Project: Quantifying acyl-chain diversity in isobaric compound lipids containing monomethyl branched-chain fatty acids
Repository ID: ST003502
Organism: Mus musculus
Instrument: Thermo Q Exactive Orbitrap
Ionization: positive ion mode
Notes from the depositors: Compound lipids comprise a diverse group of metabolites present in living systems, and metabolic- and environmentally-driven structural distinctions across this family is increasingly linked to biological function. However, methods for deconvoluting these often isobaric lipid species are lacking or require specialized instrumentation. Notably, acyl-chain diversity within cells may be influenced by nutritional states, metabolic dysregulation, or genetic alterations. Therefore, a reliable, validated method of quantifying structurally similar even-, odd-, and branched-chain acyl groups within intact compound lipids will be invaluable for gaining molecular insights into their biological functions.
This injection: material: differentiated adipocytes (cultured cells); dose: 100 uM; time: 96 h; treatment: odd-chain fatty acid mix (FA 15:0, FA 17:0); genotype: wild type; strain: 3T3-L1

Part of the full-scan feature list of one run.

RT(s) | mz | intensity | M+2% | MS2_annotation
1583 | 888.800 | 5.2e6 | - | C56H106NO6+
1583 | 535.508 | 3.8e6 | - | C35H67O3+
1583 | 1636.461 | 3.6e6 | 62 |
1583 | 521.493 | 4.1e6 | - |
1584 | 794.759 | 1.1e7 | 18 | C50H96O5 [M+NH4]+
1584 | 822.754 | 8.0e6 | - |
1584 | 523.508 | 6.8e6 | 10 | C34H67O3+
1584 | 836.769 | 6.4e6 | - |
1584 | 848.769 | 5.8e6 | - |
1584 | 862.785 | 4.1e6 | - |
1584 | 834.751 | 3.3e6 | - |
1586 | 806.760 | 1.1e7 | 14 | C51H100NO5+
1586 | 549.488 | 8.3e6 | - |
1587 | 768.743 | 3.8e6 | 16 |
1588 | 928.832 | 3.8e6 | - | TG 56:4, C59H106O6 [M+NH4]+
1589 | 916.832 | 1.6e7 | - | TG 55:3, C58H106O6 [M+NH4]+
1589 | 910.822 | 4.9e6 | 23 | C59H108NO5+
1590 | 840.792 | 3.4e6 | - |
1591 | 838.785 | 1.7e7 | - | TG 49:0, C52H100O6 [M+NH4]+
1591 | 914.816 | 4.3e6 | - |
1593 | 895.772 | 1.2e7 | 20 |
1593 | 918.845 | 8.7e6 | - |
1593 | 946.879 | 4.3e6 | - |
1593 | 932.864 | 3.7e6 | - |
1594 | 890.817 | 2.0e8 | 21 | TG 53:2, C56H104O6 [M+NH4]+
1594 | 884.806 | 1.1e7 | 21 |
1594 | 960.895 | 5.4e6 | 22 |
1594 | 974.911 | 3.9e6 | 25 |
1595 | 837.772 | 4.2e6 | - |
1597 | 893.830 | 1.2e7 | - |
1597 | 822.753 | 9.8e6 | - | TG 48:1, C51H96O6 [M+NH4]+
1597 | 820.738 | 7.8e6 | - |
1597 | 848.770 | 7.6e6 | - |
1597 | 834.754 | 4.5e6 | - |
1597 | 808.738 | 4.0e6 | - |
1597 | 794.722 | 3.4e6 | - |
1598 | 906.847 | 7.2e6 | - |
1598 | 591.534 | 6.5e6 | 11 | C38H71O4+
1599 | 864.801 | 5.4e8 | 19 | TG 51:1, C54H102O6 [M+NH4]+
1599 | 934.879 | 1.8e7 | 23 |
1599 | 948.894 | 1.1e7 | 21 |
1599 | 920.863 | 1.1e7 | - |
1599 | 577.519 | 5.8e6 | - | C37H69O4+
1600 | 869.755 | 1.9e7 | 19 |
1600 | 834.791 | 1.8e7 | 16 | C53H100O5 [M+NH4]+
1600 | 896.807 | 4.8e6 | 36 |
1602 | 850.785 | 4.0e7 | - |
1602 | 822.754 | 2.7e7 | - | TG 48:1, C51H96O6 [M+NH4]+
1602 | 824.769 | 2.4e7 | 19 |
1602 | 836.769 | 2.3e7 | - |
1602 | 848.769 | 2.0e7 | - |
1602 | 876.800 | 1.7e7 | - |
1602 | 820.739 | 1.5e7 | - |
1602 | 862.785 | 1.2e7 | - |
1602 | 808.738 | 1.0e7 | - |
1602 | 834.754 | 1.0e7 | - |
1602 | 810.752 | 9.7e6 | - |
1602 | 794.723 | 7.3e6 | - |
1602 | 806.724 | 5.5e6 | - |
1602 | 846.753 | 5.5e6 | - |
1602 | 796.738 | 5.4e6 | - |
1602 | 874.783 | 4.8e6 | - |
1602 | 818.723 | 4.7e6 | - |
1602 | 792.708 | 4.4e6 | - |
1602 | 860.770 | 3.5e6 | - |
1602 | 563.539 | 7.4e6 | 7 |
1603 | 908.863 | 1.0e7 | 19 | C57H114NO6+
1603 | 565.519 | 9.1e6 | 7 | C36H69O4+
1603 | 894.846 | 6.6e6 | 19 |
1603 | 922.878 | 6.4e6 | 22 |
1603 | 846.790 | 3.1e6 | - | C54H104NO5+
1604 | 838.786 | 3.2e8 | 18 | TG 49:0, C52H100O6 [M+NH4]+
1604 | 843.740 | 1.0e7 | 19 |
1604 | 902.816 | 5.5e6 | - |
1604 | 880.830 | 5.5e6 | 16 |
1604 | 551.503 | 5.4e6 | - | C35H67O4+
1607 | 808.775 | 3.3e7 | 15 | C51H98O5 [M+NH4]+
1607 | 535.508 | 1.9e7 | - |
1607 | 549.488 | 4.1e6 | - |
1607 | 791.748 | 4.0e6 | 19 |
1607 | 563.504 | 4.0e6 | - | C36H68O5 [M+H-H2O]+
1607 | 813.730 | 3.6e6 | - |
1608 | 537.524 | 1.5e7 | 8 |
1608 | 820.775 | 6.7e6 | - |
1610 | 523.508 | 5.5e6 | 8 | C34H67O3+
1611 | 509.492 | 9.4e6 | 6 | C33H65O3+
1612 | 930.848 | 1.2e7 | - |
1612 | 782.759 | 9.8e6 | 15 | C49H96O5 [M+NH4]+
1614 | 794.759 | 3.2e6 | 16 |
1614 | 537.489 | 3.1e6 | 7 |
1615 | 932.859 | 5.5e6 | - |
1616 | 909.787 | 8.3e6 | 23 |
1617 | 904.833 | 1.1e8 | 24 | TG 54:2, C57H106O6 [M+NH4]+
1618 | 898.822 | 4.5e6 | 19 |
1621 | 907.847 | 7.8e6 | - |
1621 | 605.550 | 3.5e6 | 11 | C39H73O4+
1621 | 883.771 | 1.6e7 | 20 | C55H104O6 [M+Na]+
1621 | 934.879 | 6.7e6 | - |
1621 | 920.863 | 5.2e6 | - | C58H114NO6+
1622 | 878.817 | 3.3e8 | 20 | TG 52:1, C55H104O6 [M+NH4]+
1622 | 848.807 | 8.6e6 | 16 | C54H106NO5+
1622 | 948.895 | 8.6e6 | 24 |
1622 | 962.910 | 6.2e6 | 24 |
1625 | 860.806 | 3.9e6 | - |
1628 | 852.802 | 2.2e8 | 19 |
1628 | 549.524 | 9.1e6 | - |
1628 | 857.756 | 8.8e6 | 21 |
1628 | 922.879 | 6.2e6 | 24 |
1628 | 579.534 | 5.8e6 | 10 |
1628 | 908.862 | 4.7e6 | 21 | C57H114NO6+
1628 | 563.539 | 4.1e6 | - |
1629 | 822.791 | 1.9e7 | 17 |
1629 | 936.894 | 4.4e6 | 25 | C59H118NO6+
1629 | 894.846 | 3.9e6 | 22 |
1631 | 577.519 | 5.7e6 | - | C37H69O4+
1632 | 834.791 | 8.6e6 | 19 | C53H100O5 [M+NH4]+
1632 | 551.539 | 3.9e6 | 9 |
1634 | 822.754 | 6.2e6 | - |
1634 | 820.739 | 5.5e6 | - |
1634 | 848.770 | 5.2e6 | - | C53H102NO6+
1634 | 850.785 | 4.6e6 | - |
1634 | 836.769 | 3.4e6 | - |
1634 | 523.509 | 1.8e7 | 8 | C34H67O3+
1634 | 796.775 | 1.5e7 | 15 | C50H98O5 [M+NH4]+
1634 | 537.524 | 9.8e6 | 7 |
1634 | 944.864 | 3.9e6 | - | C60H114NO6+
1635 | 801.731 | 3.4e6 | 18 | C50H98NaO5+
1637 | 551.504 | 4.8e6 | 9 | C35H67O4+
1637 | 808.775 | 4.5e6 | 18 |
1639 | 918.848 | 1.7e7 | - | C58H112NO6+
1645 | 892.833 | 8.4e7 | 20 | TG 53:1, C56H106O6 [M+NH4]+
1645 | 862.822 | 1.3e7 | 18 |
1645 | 897.787 | 7.4e6 | 18 | C56H106NaO6+
1645 | 920.858 | 5.2e6 | - |
1645 | 962.911 | 3.1e6 | 23 |
1650 | 563.540 | 1.7e7 | - |
1653 | 866.817 | 7.0e7 | 19 |
1653 | 836.807 | 2.8e7 | 18 | C53H102O5 [M+NH4]+
1653 | 841.762 | 5.2e6 | 18 | C53H102NaO5+
1653 | 871.772 | 4.7e6 | 19 |
1653 | 819.780 | 3.2e6 | 18 |
1654 | 850.785 | 1.4e7 | - |
1654 | 822.754 | 1.4e7 | - | TG 48:1, C51H96O6 [M+NH4]+
1654 | 848.770 | 9.6e6 | - | TG 50:2, C53H98O6 [M+NH4]+
1654 | 824.769 | 9.1e6 | 13 |
1654 | 820.739 | 9.0e6 | - |
1654 | 836.771 | 8.8e6 | - |
1654 | 864.801 | 7.7e6 | - |
1654 | 878.816 | 7.1e6 | 28 |
1654 | 834.755 | 6.0e6 | - |
1654 | 876.800 | 5.9e6 | - |
1654 | 808.739 | 5.3e6 | - |
1654 | 862.786 | 5.0e6 | - |
1654 | 794.723 | 4.1e6 | - |
1654 | 810.754 | 3.7e6 | 14 |
1654 | 846.755 | 3.1e6 | - |
1657 | 958.880 | 4.7e6 | - |
1659 | 537.524 | 3.5e7 | 8 |
1660 | 810.791 | 2.2e7 | 16 |
1660 | 850.784 | 6.2e6 | - |
1660 | 815.746 | 5.7e6 | 18 |
1660 | 551.504 | 4.0e6 | 7 | C35H67O4+
1660 | 793.765 | 3.9e6 | 16 | C51H100O5 [M+H]+
1660 | 824.768 | 3.8e6 | 15 |
1660 | 878.816 | 3.7e6 | - |
1660 | 864.800 | 3.7e6 | - |
1660 | 551.539 | 3.6e6 | 8 | C36H71O3+
1662 | 932.864 | 1.3e7 | 21 | TG 56:2, C59H110O6 [M+NH4]+
1670 | 906.849 | 3.1e7 | 21 | TG 54:1, C57H108O6 [M+NH4]+
1670 | 911.804 | 3.4e6 | 20 |
1672 | 822.754 | 5.9e6 | - |
1672 | 850.785 | 4.9e6 | - |
1672 | 820.739 | 4.7e6 | - | TG 48:2, C51H94O6 [M+NH4]+
1672 | 848.770 | 4.4e6 | - |
1672 | 836.770 | 3.5e6 | - | TG 49:1, C52H98O6 [M+NH4]+
1677 | 577.555 | 3.3e6 | - |
1678 | 880.833 | 3.2e7 | 19 | TG 52:0, C55H106O6 [M+NH4]+
1678 | 850.822 | 1.0e7 | 17 |
1685 | 551.540 | 9.0e6 | 8 |
1685 | 824.807 | 8.1e6 | 18 | C52H102O5 [M+NH4]+
1685 | 946.880 | 5.2e6 | 26 | TG 57:2, C60H112O6 [M+NH4]+
1686 | 822.755 | 4.5e6 | - | TG 48:1, C51H96O6 [M+NH4]+
1686 | 820.739 | 3.3e6 | - |
1695 | 920.864 | 4.6e6 | 22 | C58H114NO6+
1702 | 864.838 | 5.8e6 | 19 |
1704 | 894.848 | 5.5e6 | 20 | TG 53:0, C56H108O6 [M+NH4]+
1708 | 960.896 | 4.6e6 | 26 | TG 58:2, C61H114O6 [M+NH4]+
1710 | 565.555 | 5.4e6 | 9 |
1710 | 838.822 | 5.4e6 | 17 | C53H108NO5+
1727 | 934.880 | 4.6e6 | 25 | C59H116NO6+
1730 | 822.754 | 3.8e6 | - | TG 48:1, C51H96O6 [M+NH4]+
1731 | 908.864 | 3.5e6 | - | TG 54:0, C57H110O6 [M+NH4]+
1733 | 822.754 | 4.5e6 | - | TG 48:1, C51H96O6 [M+NH4]+
1733 | 820.739 | 3.7e6 | - | TG 48:2, C51H94O6 [M+NH4]+
1733 | 848.770 | 3.6e6 | - | TG 50:2, C53H98O6 [M+NH4]+
1733 | 850.785 | 3.4e6 | 29 |
